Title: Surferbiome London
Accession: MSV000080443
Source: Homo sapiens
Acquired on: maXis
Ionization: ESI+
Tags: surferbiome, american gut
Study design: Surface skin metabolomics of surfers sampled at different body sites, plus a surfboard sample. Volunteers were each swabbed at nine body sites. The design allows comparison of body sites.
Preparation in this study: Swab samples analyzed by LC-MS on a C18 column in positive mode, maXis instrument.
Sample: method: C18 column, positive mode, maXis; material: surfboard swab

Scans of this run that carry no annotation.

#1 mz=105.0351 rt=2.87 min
105.0345 | 100% / 97.9921 | 11% / 95.0510 | 12%

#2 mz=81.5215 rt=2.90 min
79.0182 | 100%

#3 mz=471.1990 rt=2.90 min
469.2102 | 18% / 464.2030 | 20% / 450.0547 | 17% / 418.0834 | 16% / 391.0860 | 22% / 383.1270 | 18% / 348.8235 | 24% / 337.1019 | 16% / 286.0363 | 22% / 265.0151 | 19% / 263.0802 | 21% / 262.1101 | 18% / 261.1557 | 19% / 261.1119 | 100% / 245.0760 | 18% / 244.1433 | 22% / 237.0364 | 16% / 234.0832 | 18% / 233.0816 | 49% / 231.0517 | 17% / 217.0742 | 22% / 194.0630 | 21% / 149.0616 | 18% / 147.0082 | 20% / 144.0515 | 20% / 130.1601 | 19% / 105.0331 | 18% / 88.0790 | 21%

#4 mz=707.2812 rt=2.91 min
705.3228 | 18% / 676.9940 | 14% / 672.3470 | 16% / 671.0539 | 15% / 637.0412 | 16% / 578.2376 | 13% / 505.1383 | 12% / 500.1335 | 12% / 470.9169 | 14% / 453.1173 | 20% / 425.0668 | 19% / 424.8988 | 15% / 391.0922 | 16% / 382.9792 | 15% / 373.0812 | 14% / 366.1445 | 19% / 365.1885 | 16% / 365.1396 | 100% / 357.0880 | 13% / 343.9511 | 18% / 338.1180 | 18% / 337.1038 | 16% / 275.0231 | 17% / 264.1367 | 15% / 234.1227 | 19% / 181.0547 | 17% / 164.9861 | 16% / 86.1015 | 20%

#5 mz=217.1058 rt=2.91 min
217.1052 | 85% / 209.0690 | 16% / 204.0551 | 33% / 204.0295 | 40% / 201.1126 | 18% / 200.9547 | 26% / 200.0399 | 28% / 197.0123 | 24% / 195.0475 | 41% / 183.1120 | 22% / 181.1269 | 25% / 181.0921 | 22% / 179.0039 | 100% / 169.1458 | 25% / 169.0993 | 8% / 168.9804 | 6% / 165.0857 | 20% / 161.9945 | 26% / 160.9951 | 58% / 155.1152 | 26% / 139.1106 | 32% / 125.1029 | 28% / 125.0584 | 23% / 111.0829 | 35% / 109.1035 | 12% / 105.0348 | 83%

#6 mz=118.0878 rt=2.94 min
118.0889 | 100% / 116.5258 | 15% / 114.3920 | 13% / 113.9651 | 9% / 99.6439 | 3% / 99.4178 | 13% / 92.6361 | 14% / 82.9923 | 15%

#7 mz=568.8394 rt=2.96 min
553.7358 | 25% / 551.7729 | 36% / 503.8244 | 28% / 490.1710 | 22% / 434.1962 | 23% / 407.1440 | 22% / 404.7610 | 29% / 395.2315 | 29% / 369.2086 | 23% / 358.0757 | 23% / 344.2526 | 22% / 338.1135 | 26% / 337.1011 | 36% / 329.1814 | 22% / 251.1252 | 24% / 239.1209 | 23% / 231.1236 | 24% / 230.1154 | 100% / 226.1226 | 42% / 213.0907 | 39% / 198.1322 | 31% / 179.0085 | 29% / 172.1290 | 25% / 167.0912 | 22% / 160.9887 | 27% / 150.0648 | 23% / 149.0594 | 60% / 130.1076 | 22%

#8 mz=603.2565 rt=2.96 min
497.1404 | 27% / 493.0270 | 25% / 423.2889 | 25% / 412.2055 | 25% / 409.0876 | 31% / 401.1815 | 27% / 394.2323 | 36% / 394.1257 | 27% / 389.0396 | 24% / 387.2185 | 24% / 365.1342 | 100% / 363.1832 | 40% / 337.1052 | 60% / 325.1974 | 25% / 312.0341 | 31% / 310.1829 | 37% / 289.1424 | 26% / 271.0742 | 27% / 270.1684 | 25% / 268.1291 | 27% / 265.1439 | 28% / 262.1164 | 25% / 261.1053 | 37% / 229.9254 | 25% / 223.1103 | 28% / 207.0098 | 23% / 166.0931 | 26% / 105.0349 | 24%

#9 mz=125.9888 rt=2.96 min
125.9913 | 100% / 107.9601 | 64% / 107.0594 | 73% / 104.9656 | 80% / 84.9626 | 77% / 84.0441 | 97%

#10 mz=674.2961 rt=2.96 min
669.7500 | 17% / 639.0805 | 19% / 581.0742 | 18% / 576.2923 | 16% / 559.0248 | 17% / 548.1600 | 15% / 492.1403 | 15% / 472.0898 | 16% / 416.1783 | 19% / 389.0631 | 20% / 373.1840 | 16% / 365.1419 | 50% / 360.1914 | 15% / 351.2102 | 16% / 343.1557 | 56% / 339.1670 | 17% / 337.1012 | 16% / 333.1534 | 18% / 332.1475 | 28% / 329.1454 | 19% / 263.0119 | 16% / 233.0800 | 19% / 229.0972 | 14% / 164.0795 | 22% / 163.0755 | 100% / 149.0621 | 53% / 105.0353 | 22% / 101.9650 | 17%

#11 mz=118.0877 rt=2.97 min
118.0880 | 100% / 101.0679 | 7% / 91.0512 | 9% / 89.0798 | 11%

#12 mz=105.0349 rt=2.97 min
105.0351 | 100% / 95.0762 | 24% / 89.2000 | 24% / 84.9579 | 25%
